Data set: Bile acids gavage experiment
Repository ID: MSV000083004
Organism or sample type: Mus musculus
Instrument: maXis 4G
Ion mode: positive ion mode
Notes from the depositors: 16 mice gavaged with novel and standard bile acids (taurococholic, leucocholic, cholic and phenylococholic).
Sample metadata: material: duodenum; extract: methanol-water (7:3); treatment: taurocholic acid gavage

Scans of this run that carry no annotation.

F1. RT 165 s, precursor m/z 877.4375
[
Peak: 877.4390, Intensity: 999
Peak: 663.3080, Intensity: 217
Peak: 664.3055, Intensity: 85
Peak: 493.2004, Intensity: 80
Peak: 352.1966, Intensity: 77
Peak: 707.3477, Intensity: 66
Peak: 481.2319, Intensity: 59
Peak: 187.1112, Intensity: 55
Peak: 635.3094, Intensity: 48
Peak: 875.4789, Intensity: 46
]

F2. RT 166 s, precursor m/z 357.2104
[
Peak: 244.1665, Intensity: 999
Peak: 129.1054, Intensity: 970
Peak: 229.1542, Intensity: 861
Peak: 197.1281, Intensity: 616
Peak: 196.1453, Intensity: 612
Peak: 214.1553, Intensity: 530
Peak: 187.1082, Intensity: 500
Peak: 110.0753, Intensity: 478
Peak: 173.1281, Intensity: 437
Peak: 159.1123, Intensity: 436
]

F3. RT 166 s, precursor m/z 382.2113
[
Peak: 156.0784, Intensity: 999
Peak: 129.1050, Intensity: 739
Peak: 186.1242, Intensity: 512
Peak: 110.0751, Intensity: 420
Peak: 197.1296, Intensity: 398
Peak: 269.1598, Intensity: 361
Peak: 169.1356, Intensity: 297
Peak: 251.1476, Intensity: 106
Peak: 310.2142, Intensity: 103
Peak: 169.0991, Intensity: 87
]

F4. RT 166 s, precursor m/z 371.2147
[
Peak: 229.1561, Intensity: 999
Peak: 129.1052, Intensity: 644
Peak: 185.1292, Intensity: 464
Peak: 155.0842, Intensity: 433
Peak: 175.1205, Intensity: 427
Peak: 272.1714, Intensity: 399
Peak: 157.1351, Intensity: 376
Peak: 255.1410, Intensity: 315
Peak: 136.0787, Intensity: 313
Peak: 143.1203, Intensity: 288
]

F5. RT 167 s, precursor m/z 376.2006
[
Peak: 120.0839, Intensity: 999
Peak: 248.1607, Intensity: 517
Peak: 129.1051, Intensity: 371
Peak: 147.1158, Intensity: 321
Peak: 349.2050, Intensity: 320
Peak: 181.0987, Intensity: 290
Peak: 207.1149, Intensity: 276
Peak: 171.1141, Intensity: 266
Peak: 175.1184, Intensity: 202
Peak: 282.1448, Intensity: 200
]

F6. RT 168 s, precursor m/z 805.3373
[
Peak: 805.3431, Intensity: 999
Peak: 244.1298, Intensity: 506
Peak: 803.3967, Intensity: 397
Peak: 215.1380, Intensity: 267
Peak: 129.1046, Intensity: 250
Peak: 373.1751, Intensity: 232
Peak: 433.1738, Intensity: 212
Peak: 226.1189, Intensity: 188
Peak: 355.1555, Intensity: 180
Peak: 213.0891, Intensity: 168
]

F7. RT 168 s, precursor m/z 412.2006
[
Peak: 229.1539, Intensity: 999
Peak: 284.1222, Intensity: 848
Peak: 251.1491, Intensity: 821
Peak: 213.0874, Intensity: 661
Peak: 204.1361, Intensity: 518
Peak: 133.0637, Intensity: 468
Peak: 110.0751, Intensity: 377
Peak: 197.1316, Intensity: 335
Peak: 245.1136, Intensity: 325
Peak: 143.0826, Intensity: 318
]

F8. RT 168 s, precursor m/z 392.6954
[
Peak: 237.1345, Intensity: 999
Peak: 166.0634, Intensity: 582
Peak: 148.0632, Intensity: 567
Peak: 110.0753, Intensity: 562
Peak: 130.0531, Intensity: 433
Peak: 129.1055, Intensity: 308
Peak: 220.1088, Intensity: 299
Peak: 251.1498, Intensity: 295
Peak: 350.2144, Intensity: 236
Peak: 102.0602, Intensity: 231
]

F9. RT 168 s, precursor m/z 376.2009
[
Peak: 120.0836, Intensity: 999
Peak: 248.1593, Intensity: 536
Peak: 147.1148, Intensity: 356
Peak: 129.1041, Intensity: 337
Peak: 207.1142, Intensity: 337
Peak: 349.2113, Intensity: 265
Peak: 110.0755, Intensity: 251
Peak: 181.0979, Intensity: 226
Peak: 175.1167, Intensity: 202
Peak: 171.1126, Intensity: 196
]

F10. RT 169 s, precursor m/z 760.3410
[
Peak: 760.3483, Intensity: 999
Peak: 757.4111, Intensity: 559
Peak: 326.1703, Intensity: 356
Peak: 758.4238, Intensity: 325
Peak: 758.3712, Intensity: 309
Peak: 187.1071, Intensity: 195
Peak: 454.2269, Intensity: 142
Peak: 249.1049, Intensity: 127
Peak: 217.1181, Intensity: 114
Peak: 213.0880, Intensity: 113
]

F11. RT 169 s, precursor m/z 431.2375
[
Peak: 229.1546, Intensity: 999
Peak: 217.1184, Intensity: 915
Peak: 185.1673, Intensity: 581
Peak: 143.1201, Intensity: 509
Peak: 129.1056, Intensity: 453
Peak: 185.1308, Intensity: 389
Peak: 199.1083, Intensity: 371
Peak: 86.1016, Intensity: 339
Peak: 199.1812, Intensity: 331
Peak: 227.1029, Intensity: 330
]

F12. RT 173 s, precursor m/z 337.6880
[
Peak: 129.1054, Intensity: 999
Peak: 143.1208, Intensity: 424
Peak: 120.0846, Intensity: 326
Peak: 84.0860, Intensity: 320
Peak: 110.0752, Intensity: 277
Peak: 136.0782, Intensity: 264
Peak: 86.1013, Intensity: 218
Peak: 157.1360, Intensity: 210
Peak: 226.1160, Intensity: 187
Peak: 175.1201, Intensity: 161
]

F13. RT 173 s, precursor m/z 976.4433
[
Peak: 976.4518, Intensity: 999
Peak: 532.2252, Intensity: 135
Peak: 343.2066, Intensity: 59
Peak: 570.3306, Intensity: 54
Peak: 973.5201, Intensity: 52
Peak: 973.4846, Intensity: 47
Peak: 974.4537, Intensity: 47
Peak: 534.2245, Intensity: 35
Peak: 503.2892, Intensity: 34
Peak: 528.2806, Intensity: 31
]

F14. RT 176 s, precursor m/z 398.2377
[
Peak: 199.1812, Intensity: 999
Peak: 175.1208, Intensity: 658
Peak: 86.1016, Intensity: 365
Peak: 227.1752, Intensity: 340
Peak: 141.1047, Intensity: 298
Peak: 384.1869, Intensity: 236
Peak: 227.1043, Intensity: 213
Peak: 169.0999, Intensity: 207
Peak: 129.1047, Intensity: 166
Peak: 341.1810, Intensity: 154
]

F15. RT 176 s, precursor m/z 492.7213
[
Peak: 217.1176, Intensity: 999
Peak: 373.2049, Intensity: 719
Peak: 230.0798, Intensity: 625
Peak: 215.1399, Intensity: 610
Peak: 217.0834, Intensity: 589
Peak: 136.0774, Intensity: 565
Peak: 245.0772, Intensity: 479
Peak: 129.1065, Intensity: 463
Peak: 202.0850, Intensity: 461
Peak: 226.1559, Intensity: 456
]

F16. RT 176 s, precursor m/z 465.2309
[
Peak: 120.0841, Intensity: 999
Peak: 110.0754, Intensity: 634
Peak: 136.0785, Intensity: 456
Peak: 86.1028, Intensity: 381
Peak: 129.1064, Intensity: 376
Peak: 171.1148, Intensity: 314
Peak: 156.0776, Intensity: 300
Peak: 199.1084, Intensity: 282
Peak: 175.1214, Intensity: 282
Peak: 130.0518, Intensity: 217
]

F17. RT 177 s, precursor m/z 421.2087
[
Peak: 129.1056, Intensity: 999
Peak: 131.0835, Intensity: 758
Peak: 86.1016, Intensity: 749
Peak: 110.0756, Intensity: 709
Peak: 173.1284, Intensity: 669
Peak: 136.0787, Intensity: 577
Peak: 84.0848, Intensity: 558
Peak: 120.0832, Intensity: 464
Peak: 244.1654, Intensity: 421
Peak: 201.1208, Intensity: 394
]

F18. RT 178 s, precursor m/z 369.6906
[
Peak: 156.0777, Intensity: 999
Peak: 213.0972, Intensity: 798
Peak: 110.0742, Intensity: 601
Peak: 129.1048, Intensity: 482
Peak: 173.1299, Intensity: 295
Peak: 328.1234, Intensity: 277
Peak: 86.1013, Intensity: 270
Peak: 136.0782, Intensity: 251
Peak: 175.1202, Intensity: 244
Peak: 187.1452, Intensity: 198
]

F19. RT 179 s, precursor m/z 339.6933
[
Peak: 136.0782, Intensity: 999
Peak: 129.1054, Intensity: 383
Peak: 193.0964, Intensity: 312
Peak: 147.1150, Intensity: 248
Peak: 181.0965, Intensity: 220
Peak: 187.1452, Intensity: 202
Peak: 84.0859, Intensity: 171
Peak: 110.0754, Intensity: 169
Peak: 199.1100, Intensity: 166
Peak: 171.1145, Intensity: 154
]

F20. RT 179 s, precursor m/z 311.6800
[
Peak: 120.0837, Intensity: 999
Peak: 173.1300, Intensity: 711
Peak: 129.1050, Intensity: 498
Peak: 258.1442, Intensity: 369
Peak: 257.1622, Intensity: 290
Peak: 130.0900, Intensity: 249
Peak: 165.1043, Intensity: 233
Peak: 84.0868, Intensity: 224
Peak: 86.1014, Intensity: 211
Peak: 136.0794, Intensity: 194
]

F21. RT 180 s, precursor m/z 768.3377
[
Peak: 237.1227, Intensity: 999
Peak: 265.1187, Intensity: 978
Peak: 522.2568, Intensity: 886
Peak: 451.1808, Intensity: 834
Peak: 550.2543, Intensity: 765
Peak: 240.1328, Intensity: 630
Peak: 768.3318, Intensity: 529
Peak: 766.4063, Intensity: 416
Peak: 286.1342, Intensity: 401
Peak: 258.1459, Intensity: 395
]

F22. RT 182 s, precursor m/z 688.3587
[
Peak: 314.1792, Intensity: 999
Peak: 688.3570, Intensity: 634
Peak: 243.1110, Intensity: 580
Peak: 342.1776, Intensity: 553
Peak: 228.1342, Intensity: 519
Peak: 685.4306, Intensity: 460
Peak: 541.3118, Intensity: 448
Peak: 569.2973, Intensity: 407
Peak: 215.1372, Intensity: 402
Peak: 371.1998, Intensity: 347
]

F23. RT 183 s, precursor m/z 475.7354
[
Peak: 215.1384, Intensity: 999
Peak: 201.1251, Intensity: 938
Peak: 110.0749, Intensity: 802
Peak: 131.0836, Intensity: 749
Peak: 86.1022, Intensity: 645
Peak: 129.1066, Intensity: 638
Peak: 247.1100, Intensity: 633
Peak: 263.1374, Intensity: 603
Peak: 243.1343, Intensity: 599
Peak: 244.0929, Intensity: 569
]

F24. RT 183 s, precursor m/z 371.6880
[
Peak: 156.0784, Intensity: 999
Peak: 110.0752, Intensity: 478
Peak: 131.0846, Intensity: 399
Peak: 269.1598, Intensity: 190
Peak: 86.1016, Intensity: 161
Peak: 157.1364, Intensity: 97
Peak: 159.0794, Intensity: 94
Peak: 129.1041, Intensity: 85
Peak: 157.0810, Intensity: 81
Peak: 316.1493, Intensity: 79
]

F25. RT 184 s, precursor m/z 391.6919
[
Peak: 110.0756, Intensity: 999
Peak: 156.0784, Intensity: 612
Peak: 235.1071, Intensity: 498
Peak: 269.1608, Intensity: 485
Peak: 252.1076, Intensity: 418
Peak: 235.0824, Intensity: 393
Peak: 383.2028, Intensity: 385
Peak: 120.0845, Intensity: 346
Peak: 366.1784, Intensity: 262
Peak: 296.1222, Intensity: 259
]

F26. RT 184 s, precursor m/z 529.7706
[
Peak: 229.1541, Intensity: 999
Peak: 242.1481, Intensity: 395
Peak: 225.1231, Intensity: 217
Peak: 187.1078, Intensity: 203
Peak: 300.1902, Intensity: 202
Peak: 215.1413, Intensity: 176
Peak: 318.1468, Intensity: 176
Peak: 129.1052, Intensity: 170
Peak: 203.1022, Intensity: 168
Peak: 244.1288, Intensity: 157
]

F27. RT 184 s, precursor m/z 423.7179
[
Peak: 143.1197, Intensity: 999
Peak: 129.1051, Intensity: 881
Peak: 205.0983, Intensity: 509
Peak: 177.1029, Intensity: 473
Peak: 215.1383, Intensity: 465
Peak: 120.0846, Intensity: 449
Peak: 86.1018, Intensity: 395
Peak: 244.1660, Intensity: 373
Peak: 175.1197, Intensity: 330
Peak: 243.1368, Intensity: 284
]

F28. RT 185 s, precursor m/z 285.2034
[
Peak: 244.1645, Intensity: 999
Peak: 147.1148, Intensity: 750
Peak: 129.1036, Intensity: 370
Peak: 110.0748, Intensity: 355
Peak: 130.0897, Intensity: 342
Peak: 86.0996, Intensity: 201
Peak: 84.0866, Intensity: 199
Peak: 245.1676, Intensity: 167
Peak: 226.1552, Intensity: 152
Peak: 120.0856, Intensity: 120
]

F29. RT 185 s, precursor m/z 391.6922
[
Peak: 110.0745, Intensity: 999
Peak: 279.1348, Intensity: 742
Peak: 156.0786, Intensity: 626
Peak: 269.1596, Intensity: 576
Peak: 252.1078, Intensity: 573
Peak: 120.0832, Intensity: 511
Peak: 366.1758, Intensity: 478
Peak: 235.1070, Intensity: 474
Peak: 296.1240, Intensity: 423
Peak: 235.0817, Intensity: 409
]

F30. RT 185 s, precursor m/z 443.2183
[
Peak: 229.1531, Intensity: 999
Peak: 185.1288, Intensity: 731
Peak: 86.1011, Intensity: 607
Peak: 261.1434, Intensity: 561
Peak: 338.1801, Intensity: 555
Peak: 141.0671, Intensity: 531
Peak: 157.1341, Intensity: 505
Peak: 110.0752, Intensity: 500
Peak: 159.0782, Intensity: 499
Peak: 147.0788, Intensity: 480
]

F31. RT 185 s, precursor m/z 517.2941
[
Peak: 186.0879, Intensity: 999
Peak: 269.1231, Intensity: 835
Peak: 201.1225, Intensity: 805
Peak: 173.1309, Intensity: 748
Peak: 287.1352, Intensity: 593
Peak: 86.1014, Intensity: 420
Peak: 171.1132, Intensity: 368
Peak: 187.1075, Intensity: 358
Peak: 215.1384, Intensity: 349
Peak: 110.0747, Intensity: 313
]

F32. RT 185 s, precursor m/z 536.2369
[
Peak: 256.0924, Intensity: 999
Peak: 201.1232, Intensity: 781
Peak: 141.0689, Intensity: 563
Peak: 274.1038, Intensity: 375
Peak: 136.0791, Intensity: 239
Peak: 129.1059, Intensity: 223
Peak: 173.1286, Intensity: 205
Peak: 159.0813, Intensity: 184
Peak: 86.1017, Intensity: 172
Peak: 229.1208, Intensity: 170
]

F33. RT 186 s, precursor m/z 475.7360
[
Peak: 229.1188, Intensity: 999
Peak: 215.1378, Intensity: 930
Peak: 201.1233, Intensity: 875
Peak: 247.1261, Intensity: 833
Peak: 86.1017, Intensity: 746
Peak: 187.1445, Intensity: 709
Peak: 129.1053, Intensity: 689
Peak: 131.0846, Intensity: 563
Peak: 159.0803, Intensity: 538
Peak: 110.0760, Intensity: 523
]

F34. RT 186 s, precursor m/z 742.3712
[
Peak: 742.3731, Intensity: 999
Peak: 245.1124, Intensity: 667
Peak: 156.0800, Intensity: 541
Peak: 269.1603, Intensity: 503
Peak: 244.1322, Intensity: 451
Peak: 229.1544, Intensity: 307
Peak: 286.1351, Intensity: 301
Peak: 244.1649, Intensity: 296
Peak: 474.2195, Intensity: 269
Peak: 357.1706, Intensity: 267
]

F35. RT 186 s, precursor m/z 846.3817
[
Peak: 658.2644, Intensity: 999
Peak: 846.3865, Intensity: 618
Peak: 771.3488, Intensity: 496
Peak: 587.2319, Intensity: 451
Peak: 460.2017, Intensity: 430
Peak: 315.1280, Intensity: 420
Peak: 428.2143, Intensity: 323
Peak: 245.0762, Intensity: 273
Peak: 640.2551, Intensity: 269
Peak: 588.2372, Intensity: 205
]

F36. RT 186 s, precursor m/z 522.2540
[
Peak: 217.1187, Intensity: 999
Peak: 120.0834, Intensity: 400
Peak: 136.0784, Intensity: 188
Peak: 201.1233, Intensity: 187
Peak: 129.1066, Intensity: 161
Peak: 187.1102, Intensity: 120
Peak: 110.0746, Intensity: 111
Peak: 279.1302, Intensity: 107
Peak: 218.1205, Intensity: 98
Peak: 227.1032, Intensity: 97
]

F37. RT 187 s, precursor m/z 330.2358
[
Peak: 110.0746, Intensity: 999
Peak: 156.0769, Intensity: 422
Peak: 86.1008, Intensity: 371
Peak: 84.0862, Intensity: 301
Peak: 120.0841, Intensity: 291
Peak: 136.0786, Intensity: 276
Peak: 129.1079, Intensity: 245
Peak: 110.0994, Intensity: 147
Peak: 175.1190, Intensity: 141
Peak: 174.0923, Intensity: 131
]

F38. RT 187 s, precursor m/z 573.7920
[
Peak: 358.1960, Intensity: 999
Peak: 187.1091, Intensity: 599
Peak: 215.1395, Intensity: 472
Peak: 573.7893, Intensity: 428
Peak: 229.1180, Intensity: 402
Peak: 242.1513, Intensity: 355
Peak: 201.1253, Intensity: 352
Peak: 244.1286, Intensity: 327
Peak: 213.1595, Intensity: 325
Peak: 129.1036, Intensity: 300
]

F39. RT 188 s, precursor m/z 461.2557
[
Peak: 201.1227, Intensity: 999
Peak: 110.0757, Intensity: 921
Peak: 156.0792, Intensity: 683
Peak: 120.0835, Intensity: 659
Peak: 173.1300, Intensity: 591
Peak: 129.1064, Intensity: 550
Peak: 215.1384, Intensity: 446
Peak: 86.1020, Intensity: 443
Peak: 187.1071, Intensity: 395
Peak: 243.1335, Intensity: 350
]

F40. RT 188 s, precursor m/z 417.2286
[
Peak: 215.1390, Intensity: 999
Peak: 110.0738, Intensity: 778
Peak: 129.1048, Intensity: 691
Peak: 229.1558, Intensity: 636
Peak: 143.1200, Intensity: 608
Peak: 173.1287, Intensity: 514
Peak: 120.0849, Intensity: 461
Peak: 86.1011, Intensity: 410
Peak: 201.1246, Intensity: 404
Peak: 84.0876, Intensity: 333
]

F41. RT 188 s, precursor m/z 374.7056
[
Peak: 129.1042, Intensity: 999
Peak: 120.0843, Intensity: 875
Peak: 244.1639, Intensity: 861
Peak: 323.1944, Intensity: 580
Peak: 156.0780, Intensity: 573
Peak: 211.1464, Intensity: 556
Peak: 110.0745, Intensity: 548
Peak: 229.1518, Intensity: 503
Peak: 200.1286, Intensity: 473
Peak: 183.1480, Intensity: 450
]

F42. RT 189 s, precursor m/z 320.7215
[
Peak: 244.1642, Intensity: 999
Peak: 143.1198, Intensity: 440
Peak: 147.1151, Intensity: 377
Peak: 130.0901, Intensity: 203
Peak: 129.1062, Intensity: 170
Peak: 120.0848, Intensity: 134
Peak: 86.1012, Intensity: 130
Peak: 245.1683, Intensity: 124
Peak: 226.1532, Intensity: 117
Peak: 185.1653, Intensity: 115
]

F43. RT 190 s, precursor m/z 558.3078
[
Peak: 201.1248, Intensity: 999
Peak: 213.0885, Intensity: 707
Peak: 86.1014, Intensity: 691
Peak: 244.1318, Intensity: 668
Peak: 242.1475, Intensity: 562
Peak: 185.0912, Intensity: 535
Peak: 129.1051, Intensity: 533
Peak: 229.1188, Intensity: 532
Peak: 187.0720, Intensity: 521
Peak: 136.0764, Intensity: 514
]

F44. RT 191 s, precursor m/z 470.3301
[
Peak: 229.1537, Intensity: 999
Peak: 244.1638, Intensity: 989
Peak: 129.1038, Intensity: 538
Peak: 147.1155, Intensity: 499
Peak: 84.0865, Intensity: 480
Peak: 147.0795, Intensity: 438
Peak: 130.0673, Intensity: 433
Peak: 86.1008, Intensity: 390
Peak: 199.1795, Intensity: 379
Peak: 203.1017, Intensity: 367
]

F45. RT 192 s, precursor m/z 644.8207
[
Peak: 214.1191, Intensity: 999
Peak: 529.2228, Intensity: 390
Peak: 285.1543, Intensity: 332
Peak: 400.1819, Intensity: 324
Peak: 628.2927, Intensity: 251
Peak: 232.1405, Intensity: 235
Peak: 644.8242, Intensity: 227
Peak: 602.3232, Intensity: 226
Peak: 272.1608, Intensity: 211
Peak: 641.4402, Intensity: 199
]

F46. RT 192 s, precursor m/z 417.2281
[
Peak: 169.1352, Intensity: 999
Peak: 110.0750, Intensity: 981
Peak: 197.1280, Intensity: 892
Peak: 86.1013, Intensity: 879
Peak: 159.1140, Intensity: 863
Peak: 120.0843, Intensity: 809
Peak: 129.1046, Intensity: 790
Peak: 159.0909, Intensity: 740
Peak: 143.1218, Intensity: 611
Peak: 155.0828, Intensity: 576
]

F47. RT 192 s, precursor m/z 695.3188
[
Peak: 695.3223, Intensity: 999
Peak: 373.2079, Intensity: 928
Peak: 345.2111, Intensity: 815
Peak: 260.1239, Intensity: 811
Peak: 472.2721, Intensity: 580
Peak: 156.0778, Intensity: 544
Peak: 242.1127, Intensity: 483
Peak: 203.1019, Intensity: 450
Peak: 693.3264, Intensity: 356
Peak: 175.1083, Intensity: 353
]

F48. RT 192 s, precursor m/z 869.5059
[
Peak: 869.5098, Intensity: 999
Peak: 657.3531, Intensity: 365
Peak: 658.3630, Intensity: 204
Peak: 229.1548, Intensity: 137
Peak: 318.1761, Intensity: 133
Peak: 243.1303, Intensity: 130
Peak: 244.1272, Intensity: 129
Peak: 454.2325, Intensity: 126
Peak: 640.3305, Intensity: 103
Peak: 345.1841, Intensity: 100
]

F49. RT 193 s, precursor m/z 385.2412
[
Peak: 229.1553, Intensity: 999
Peak: 129.1062, Intensity: 962
Peak: 110.0758, Intensity: 816
Peak: 120.0850, Intensity: 553
Peak: 215.1359, Intensity: 420
Peak: 86.1025, Intensity: 358
Peak: 175.1196, Intensity: 303
Peak: 183.1520, Intensity: 301
Peak: 136.0773, Intensity: 251
Peak: 156.0778, Intensity: 190
]

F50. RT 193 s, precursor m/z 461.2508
[
Peak: 156.0793, Intensity: 999
Peak: 157.1354, Intensity: 766
Peak: 129.1055, Intensity: 719
Peak: 201.1226, Intensity: 659
Peak: 247.1154, Intensity: 641
Peak: 187.1080, Intensity: 632
Peak: 120.0846, Intensity: 576
Peak: 110.0752, Intensity: 551
Peak: 187.1451, Intensity: 521
Peak: 173.1303, Intensity: 487
]

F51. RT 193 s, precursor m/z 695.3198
[
Peak: 695.3221, Intensity: 999
Peak: 373.2071, Intensity: 662
Peak: 260.1231, Intensity: 659
Peak: 345.2131, Intensity: 616
Peak: 472.2780, Intensity: 432
Peak: 203.1023, Intensity: 395
Peak: 242.1140, Intensity: 354
Peak: 693.3496, Intensity: 315
Peak: 692.3495, Intensity: 309
Peak: 693.3128, Intensity: 288
]

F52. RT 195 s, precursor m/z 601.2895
[
Peak: 201.1242, Intensity: 999
Peak: 217.1198, Intensity: 856
Peak: 599.3853, Intensity: 731
Peak: 356.2268, Intensity: 598
Peak: 384.2221, Intensity: 532
Peak: 229.1184, Intensity: 510
Peak: 271.1404, Intensity: 458
Peak: 341.2167, Intensity: 390
Peak: 313.2213, Intensity: 284
Peak: 228.1342, Intensity: 266
]

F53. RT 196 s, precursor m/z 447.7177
[
Peak: 244.1290, Intensity: 999
Peak: 195.0883, Intensity: 988
Peak: 167.0944, Intensity: 228
Peak: 178.0625, Intensity: 227
Peak: 308.1698, Intensity: 223
Peak: 110.0748, Intensity: 222
Peak: 199.1801, Intensity: 202
Peak: 423.1962, Intensity: 201
Peak: 229.1180, Intensity: 200
Peak: 227.1758, Intensity: 200
]

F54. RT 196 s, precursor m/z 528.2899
[
Peak: 147.0785, Intensity: 999
Peak: 229.1538, Intensity: 820
Peak: 244.1295, Intensity: 805
Peak: 217.1196, Intensity: 411
Peak: 298.2108, Intensity: 267
Peak: 199.1441, Intensity: 266
Peak: 130.0519, Intensity: 251
Peak: 215.1385, Intensity: 238
Peak: 227.1010, Intensity: 234
Peak: 129.1060, Intensity: 227
]

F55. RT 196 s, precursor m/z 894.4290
[
Peak: 894.4323, Intensity: 999
Peak: 651.3069, Intensity: 576
Peak: 652.3137, Intensity: 227
Peak: 538.2195, Intensity: 137
Peak: 244.1298, Intensity: 129
Peak: 195.0894, Intensity: 98
Peak: 623.3140, Intensity: 92
Peak: 892.4460, Intensity: 88
Peak: 308.1772, Intensity: 80
Peak: 539.2178, Intensity: 75
]

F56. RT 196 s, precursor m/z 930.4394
[
Peak: 930.4414, Intensity: 999
Peak: 927.4911, Intensity: 402
Peak: 928.5104, Intensity: 379
Peak: 602.2643, Intensity: 364
Peak: 286.1754, Intensity: 265
Peak: 645.2589, Intensity: 239
Peak: 229.1550, Intensity: 201
Peak: 689.2941, Intensity: 178
Peak: 783.3699, Intensity: 152
Peak: 242.1508, Intensity: 151
]

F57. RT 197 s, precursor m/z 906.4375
[
Peak: 906.4412, Intensity: 999
Peak: 787.3806, Intensity: 247
Peak: 674.2993, Intensity: 231
Peak: 656.2924, Intensity: 205
Peak: 416.1801, Intensity: 133
Peak: 545.2559, Intensity: 130
Peak: 635.2888, Intensity: 122
Peak: 527.2467, Intensity: 116
Peak: 769.3739, Intensity: 110
Peak: 888.4291, Intensity: 90
]

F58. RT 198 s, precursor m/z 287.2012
[
Peak: 173.1308, Intensity: 999
Peak: 147.1158, Intensity: 505
Peak: 86.1018, Intensity: 476
Peak: 129.1040, Intensity: 462
Peak: 130.0883, Intensity: 426
Peak: 84.0857, Intensity: 344
Peak: 175.1204, Intensity: 222
Peak: 199.1810, Intensity: 199
Peak: 260.1966, Intensity: 167
Peak: 195.1113, Intensity: 130
]

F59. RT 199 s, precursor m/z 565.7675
[
Peak: 189.1242, Intensity: 999
Peak: 302.0979, Intensity: 860
Peak: 279.1325, Intensity: 816
Peak: 214.1185, Intensity: 628
Peak: 244.0932, Intensity: 581
Peak: 187.0710, Intensity: 487
Peak: 529.2232, Intensity: 454
Peak: 86.1018, Intensity: 438
Peak: 235.1069, Intensity: 406
Peak: 315.1302, Intensity: 386
]

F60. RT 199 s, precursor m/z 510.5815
[
Peak: 197.1286, Intensity: 999
Peak: 136.0777, Intensity: 852
Peak: 312.1911, Intensity: 687
Peak: 488.2822, Intensity: 541
Peak: 169.1351, Intensity: 474
Peak: 417.2429, Intensity: 350
Peak: 304.1594, Intensity: 292
Peak: 175.1205, Intensity: 251
Peak: 215.1392, Intensity: 230
Peak: 116.0753, Intensity: 207
]
